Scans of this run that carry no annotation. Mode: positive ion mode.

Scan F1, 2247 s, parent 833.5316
**over 20%** 746.6456, 789.0077, 815.0054, 816.6790, 774.7236, 355.1010, 281.2229, 760.4779, 815.6986, 356.1983

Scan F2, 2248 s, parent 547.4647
**over 20%** 547.4644, 95.0843, 121.0993, 109.0997, 135.1150, 123.1152, 97.1000, 149.1302, 237.2176
**5 to 20%** 93.0686

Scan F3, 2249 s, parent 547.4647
**over 20%** 529.4479, 530.4613, 489.2692, 487.2011, 265.2914
**5 to 20%** 237.2335, 538.9237, 488.0476, 459.4466, 219.1766

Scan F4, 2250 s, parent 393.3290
**over 20%** 375.3326, 281.1557, 150.0186, 280.2246, 148.9873, 376.2960, 262.0064, 113.1463, 239.1480, 263.0890

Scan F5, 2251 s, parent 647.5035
**over 20%** 184.0261, 589.2409
**5 to 20%** 629.5756
**up to 5%** 562.2429, 639.1030, 589.8591, 630.6602, 587.3546, 611.1654, 562.9094

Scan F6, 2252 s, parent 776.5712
**over 20%** 184.0457, 758.5714, 591.6074, 759.5837
**5 to 20%** 691.5862, 718.6079, 184.9337, 717.6283, 680.3119, 705.3568

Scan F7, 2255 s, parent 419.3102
**over 20%** 293.1217, 275.1012, 127.0308
**5 to 20%** 401.1919, 279.1021, 166.9248, 402.2812, 273.9971, 289.2258, 148.9216

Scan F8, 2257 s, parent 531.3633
**over 20%** 513.4406, 473.2377, 514.4014, 471.2889, 496.4119, 446.5054, 488.4076, 489.5984, 522.4877, 469.0269

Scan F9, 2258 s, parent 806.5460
**over 20%** 621.5601, 788.5898
**5 to 20%** 747.4745, 184.0565, 603.6079, 719.5586, 721.5201, 665.4807, 523.3910, 339.3285

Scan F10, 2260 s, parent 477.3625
**over 20%** 460.1995, 459.1693, 417.2509, 391.7344
**5 to 20%** 419.3590, 403.2331, 450.0726, 428.2910, 109.0773, 431.7310

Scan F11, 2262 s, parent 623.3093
**over 20%** 623.3077
**5 to 20%** 435.1530, 434.1508
**up to 5%** 433.1480, 147.1147, 378.0902, 148.1180, 244.9939, 379.0923, 296.1088

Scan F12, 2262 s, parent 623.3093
**over 20%** 567.2735, 511.2163, 566.3214
**5 to 20%** 510.2661, 435.1902, 434.2209, 336.1861, 272.1843, 337.1577, 433.2242

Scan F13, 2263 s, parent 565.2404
**over 20%** 509.1775, 223.0486, 279.1105, 453.1164, 271.2017, 565.2393, 215.1398, 335.1725
**5 to 20%** 377.0865, 397.0546

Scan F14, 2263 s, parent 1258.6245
**over 20%** 994.9955, 1239.7039, 1210.6569, 1132.4591, 1170.8922, 1208.8761, 750.8624, 1231.3776, 557.5193, 795.4230

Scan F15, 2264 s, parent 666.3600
**over 20%** 621.3010, 509.1775, 433.1479, 453.1162, 279.1104, 223.0484
**5 to 20%** 271.2016, 335.1723, 215.1397, 565.2391

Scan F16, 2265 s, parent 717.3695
**over 20%** 219.1708, 184.0703, 217.1553
**5 to 20%** 163.1095, 97.0745, 115.0738, 177.0888, 101.0580, 482.1827, 171.1346

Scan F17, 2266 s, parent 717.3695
**over 20%** 184.0776, 681.7887, 699.5277, 673.5348, 203.0725, 481.0499, 482.2701, 615.5413, 369.1973, 658.4617

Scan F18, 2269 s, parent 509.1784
**over 20%** 223.0491, 453.1172, 279.1110, 509.1787
**5 to 20%** 241.0594, 397.0553, 297.1215
**up to 5%** 175.0133, 224.0524, 143.0838

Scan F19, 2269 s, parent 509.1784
**over 20%** 453.0946
**5 to 20%** 223.0134, 279.0626
**up to 5%** 397.0526, 453.7274

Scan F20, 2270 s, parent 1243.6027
**over 20%** 622.3618, 623.4513, 621.3396
**5 to 20%** 510.3235
**up to 5%** 453.1804, 1121.9902, 509.1594, 511.2562, 990.6416, 1138.6193

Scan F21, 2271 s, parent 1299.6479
**over 20%** 1281.8380, 1093.5525, 823.3942, 1026.5817, 616.5249, 1073.5122, 338.3768
**5 to 20%** 1120.0790, 1214.3243, 778.7379

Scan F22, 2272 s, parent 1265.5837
**over 20%** 644.2906, 645.2814, 643.3174

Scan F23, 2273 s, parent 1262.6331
**over 20%** 951.6724, 1057.4895, 1245.0219, 1250.2258, 1171.1947, 763.3065, 566.2852, 1186.6312
**5 to 20%** 1009.8304, 613.6895

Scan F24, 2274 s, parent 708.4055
**over 20%** 700.3153, 694.0009, 211.0546, 573.5273, 689.3977, 219.1121, 621.3680, 690.5752, 235.2128, 597.4313

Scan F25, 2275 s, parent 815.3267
**over 20%** 465.2936, 271.7447, 472.5711, 805.2440, 679.6385, 791.5438, 184.1616, 301.7021, 260.7747, 810.0199

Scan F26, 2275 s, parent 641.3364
**over 20%** 624.4684, 599.1945, 357.1969, 625.5315, 371.1968, 449.4490, 355.1887, 580.0038, 434.4090, 257.1012

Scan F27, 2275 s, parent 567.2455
**over 20%** 567.2452, 511.1826
**5 to 20%** 378.0888, 379.0918, 455.1232, 223.0484, 224.0516, 280.1143, 273.2071, 377.0840

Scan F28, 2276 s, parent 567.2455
**over 20%** 511.1819, 567.2510, 510.2020
**5 to 20%** 378.1171, 337.1878, 336.2039, 335.2124, 377.1724
**up to 5%** 272.1791, 455.1357

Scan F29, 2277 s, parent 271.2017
**over 20%** 215.0661, 159.0513
**5 to 20%** 213.1669, 159.9101
**up to 5%** 243.1260, 253.2131, 145.1568

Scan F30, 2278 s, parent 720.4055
**over 20%** 621.3531, 685.1487, 679.3093, 702.4559, 515.3348, 363.9791, 665.4828, 689.3043
**5 to 20%** 594.2822, 184.0856

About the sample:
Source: Homo sapiens
Acquired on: LTQ Orbitrap Velos
Strain: Calu-3
Extract: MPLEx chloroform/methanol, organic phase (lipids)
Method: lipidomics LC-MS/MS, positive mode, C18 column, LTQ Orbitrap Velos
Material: cultured lung cells, lipid extract
Time: 24 h
Treatment: pandemic H1N1 influenza virus (Cal04)
Project: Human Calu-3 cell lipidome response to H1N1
